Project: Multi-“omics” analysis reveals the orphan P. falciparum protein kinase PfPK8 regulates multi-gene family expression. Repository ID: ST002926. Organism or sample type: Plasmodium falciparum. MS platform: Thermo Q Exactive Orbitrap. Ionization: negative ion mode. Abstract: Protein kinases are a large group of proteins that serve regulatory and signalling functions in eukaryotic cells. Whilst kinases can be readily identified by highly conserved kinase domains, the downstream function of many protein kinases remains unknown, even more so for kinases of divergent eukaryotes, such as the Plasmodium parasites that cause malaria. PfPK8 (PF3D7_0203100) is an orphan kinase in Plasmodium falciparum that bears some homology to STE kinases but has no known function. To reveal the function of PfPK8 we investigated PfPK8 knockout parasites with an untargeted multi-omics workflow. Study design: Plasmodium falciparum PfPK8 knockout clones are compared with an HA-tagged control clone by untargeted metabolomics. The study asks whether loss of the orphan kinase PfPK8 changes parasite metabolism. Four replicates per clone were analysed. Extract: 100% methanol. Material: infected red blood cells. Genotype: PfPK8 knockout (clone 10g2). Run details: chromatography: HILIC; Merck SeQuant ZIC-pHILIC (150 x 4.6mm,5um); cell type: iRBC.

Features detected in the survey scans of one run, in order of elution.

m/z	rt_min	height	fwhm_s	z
373.208	12.89	1.3e5	17	-
172.831	12.89	1.3e5	13	-
253.999	12.89	1.1e5	12	-
180.084	12.89	9.4e4	9	-
407.224	12.89	8.4e4	12	-
491.308	12.89	8.2e4	13	-
157.051	12.89	6.2e4	51	-
431.153	12.91	1.8e5	14	1
262.141	12.91	7.4e4	8	-
187.061	12.91	7.0e4	16	-
112.996	12.93	4.2e5	5	-
188.057	12.93	1.1e5	25	-
136.892	12.93	8.9e4	19	-
240.022	12.93	8.6e4	9	-
169.834	12.93	7.1e4	8	-
167.837	12.93	6.4e4	7	-
130.051	12.93	6.1e4	36	-
175.989	12.93	5.2e4	9	-
238.025	12.94	2.3e5	11	-
303.084	12.94	8.2e4	12	-
233.031	12.94	6.2e4	9	-
157.087	12.97	5.9e4	31	-
383.122	12.99	7.7e4	11	-
412.148	12.99	6.4e4	13	-
202.049	13.00	2.6e5	10	1
474.257	13.00	8.3e4	10	1
218.022	13.00	7.2e4	10	-
472.087	13.00	6.4e4	10	-
100.985	13.02	1.8e5	9	-
191.067	13.02	1.7e5	19	-
438.247	13.04	6.3e4	13	-
176.076	13.05	9.7e4	19	-
228.123	13.05	9.2e4	29	-
391.154	13.05	6.7e4	11	-
122.025	13.07	5.5e4	12	-
197.808	13.10	4.0e5	5	-
195.811	13.10	3.6e5	5	-
199.805	13.10	1.9e5	7	-
211.001	13.12	1.9e5	14	-
311.100	13.12	6.6e4	13	-
